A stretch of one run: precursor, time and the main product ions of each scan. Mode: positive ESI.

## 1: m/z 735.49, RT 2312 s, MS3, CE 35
(408.350 | 6) | (409.297 | 6) | (422.307 | 3) | (426.411 | 9) | (505.408 | 19) | (521.476 | 7) | (523.515 | 36) | (537.437 | 53) | (539.449 | 24) | (549.266 | 4) | (593.296 | 10) | (594.498 | 5) | (604.627 | 3) | (620.677 | 7) | (622.425 | 34) | (636.454 | 9) | (638.580 | 4) | (648.369 | 3) | (689.621 | 5) | (699.491 | 7) | (705.542 | 3) | (707.464 | 100) | (717.509 | 80)

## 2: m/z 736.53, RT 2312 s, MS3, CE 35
(310.215 | 8) | (391.160 | 5) | (408.405 | 6) | (409.343 | 6) | (410.164 | 10) | (427.464 | 7) | (478.442 | 4) | (493.142 | 6) | (506.085 | 10) | (507.124 | 3) | (508.549 | 3) | (511.656 | 5) | (522.536 | 11) | (523.528 | 19) | (524.405 | 33) | (536.366 | 4) | (537.439 | 23) | (538.447 | 34) | (539.916 | 9) | (540.584 | 16) | (604.919 | 5) | (605.607 | 4) | (619.549 | 5) | (623.596 | 16) | (637.221 | 9) | (639.430 | 4) | (688.570 | 4) | (690.573 | 7) | (692.789 | 4) | (700.591 | 4) | (706.539 | 5) | (708.602 | 100) | (718.410 | 70)

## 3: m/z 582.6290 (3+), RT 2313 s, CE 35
(263.211 | 8) | (527.899 | 8) | (677.978 | 5) | (678.639 | 6) | (742.733 | 100) | (743.535 | 13)

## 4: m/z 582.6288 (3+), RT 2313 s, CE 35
(263.126 | 7) | (385.884 | 3) | (527.808 | 8) | (678.185 | 8) | (742.678 | 100)

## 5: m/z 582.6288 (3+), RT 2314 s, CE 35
(263.129 | 9) | (385.769 | 3) | (527.672 | 5) | (528.276 | 6) | (678.269 | 11) | (742.774 | 100) | (743.654 | 23)

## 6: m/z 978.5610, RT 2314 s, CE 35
(440.367 | 9) | (505.317 | 4) | (523.339 | 9) | (537.469 | 8) | (539.419 | 11) | (622.398 | 9) | (636.409 | 4) | (707.487 | 17) | (717.503 | 12) | (735.466 | 100) | (832.517 | 3) | (960.587 | 3) | (961.695 | 9)

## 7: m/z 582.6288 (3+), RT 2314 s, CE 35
(263.111 | 10) | (385.989 | 5) | (527.683 | 5) | (528.309 | 5) | (678.167 | 10) | (742.753 | 100) | (743.682 | 31)

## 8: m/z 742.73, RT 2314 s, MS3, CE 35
(490.526 | 9) | (508.222 | 6) | (526.382 | 8) | (580.174 | 9) | (585.442 | 11) | (586.215 | 6) | (591.438 | 10) | (611.645 | 15) | (613.122 | 5) | (615.701 | 7) | (616.764 | 6) | (620.639 | 27) | (621.730 | 6) | (629.730 | 6) | (633.401 | 9) | (635.620 | 38) | (644.623 | 7) | (651.954 | 5) | (661.298 | 21) | (668.731 | 8) | (674.154 | 5) | (677.051 | 9) | (678.181 | 30) | (678.920 | 7) | (694.244 | 25) | (696.395 | 10) | (704.815 | 9) | (708.656 | 8) | (714.500 | 45) | (715.518 | 14) | (719.647 | 8) | (720.372 | 9) | (724.745 | 20) | (728.686 | 50) | (733.690 | 100) | (734.579 | 10)

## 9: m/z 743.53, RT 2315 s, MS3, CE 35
(245.915 | 3) | (490.966 | 7) | (509.628 | 4) | (526.341 | 4) | (527.357 | 4) | (580.103 | 7) | (585.496 | 5) | (586.640 | 3) | (613.026 | 5) | (620.832 | 27) | (630.831 | 6) | (636.156 | 16) | (645.049 | 7) | (652.615 | 4) | (661.356 | 8) | (668.599 | 8) | (669.751 | 6) | (674.531 | 9) | (678.493 | 15) | (679.098 | 7) | (694.325 | 4) | (695.262 | 5) | (699.456 | 4) | (705.046 | 7) | (708.438 | 4) | (714.496 | 11) | (715.486 | 14) | (720.328 | 4) | (725.348 | 7) | (728.957 | 14) | (729.622 | 5) | (734.146 | 100)

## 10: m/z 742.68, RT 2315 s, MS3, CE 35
(377.382 | 5) | (508.303 | 8) | (526.450 | 8) | (546.035 | 6) | (551.566 | 6) | (555.496 | 8) | (571.083 | 6) | (579.941 | 10) | (585.629 | 12) | (612.563 | 14) | (620.565 | 21) | (626.198 | 6) | (633.557 | 7) | (635.489 | 22) | (644.514 | 9) | (645.475 | 6) | (660.965 | 17) | (664.770 | 7) | (668.577 | 10) | (671.704 | 6) | (673.766 | 6) | (676.714 | 7) | (678.023 | 21) | (678.805 | 8) | (694.224 | 15) | (695.686 | 7) | (696.709 | 5) | (699.142 | 6) | (704.918 | 8) | (714.495 | 59) | (715.681 | 10) | (719.663 | 8) | (724.519 | 15) | (725.242 | 10) | (728.800 | 34) | (733.568 | 100)

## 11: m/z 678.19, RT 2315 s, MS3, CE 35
(303.236 | 7) | (309.639 | 3) | (353.318 | 4) | (410.333 | 4) | (462.458 | 4) | (471.524 | 4) | (481.300 | 5) | (493.697 | 12) | (505.053 | 3) | (526.323 | 12) | (532.356 | 5) | (535.004 | 16) | (547.920 | 21) | (555.936 | 12) | (570.670 | 3) | (573.440 | 4) | (579.722 | 9) | (585.476 | 23) | (596.644 | 16) | (599.760 | 4) | (604.095 | 9) | (609.502 | 6) | (613.489 | 15) | (614.429 | 3) | (628.482 | 7) | (629.483 | 26) | (664.108 | 9) | (668.987 | 100)

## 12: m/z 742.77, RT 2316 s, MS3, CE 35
(508.487 | 10) | (526.356 | 20) | (570.890 | 10) | (580.144 | 13) | (585.450 | 12) | (591.230 | 11) | (612.174 | 24) | (612.971 | 11) | (619.906 | 14) | (620.786 | 38) | (628.473 | 15) | (633.261 | 18) | (635.470 | 42) | (636.431 | 10) | (644.598 | 18) | (661.145 | 26) | (668.898 | 11) | (674.236 | 21) | (677.279 | 11) | (678.298 | 42) | (685.488 | 10) | (690.264 | 10) | (694.103 | 15) | (696.147 | 10) | (698.959 | 10) | (704.765 | 29) | (705.576 | 9) | (710.750 | 9) | (714.460 | 89) | (715.584 | 29) | (719.328 | 16) | (720.286 | 14) | (724.865 | 48) | (728.512 | 67) | (733.469 | 100) | (734.194 | 83)

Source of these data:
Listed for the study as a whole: food metagenome, blank sample
Mass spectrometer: LTQ-FT (Thermo Fisher Scientific)
This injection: food: Lactic acid bacteria beverages; organism: food metagenome
Title: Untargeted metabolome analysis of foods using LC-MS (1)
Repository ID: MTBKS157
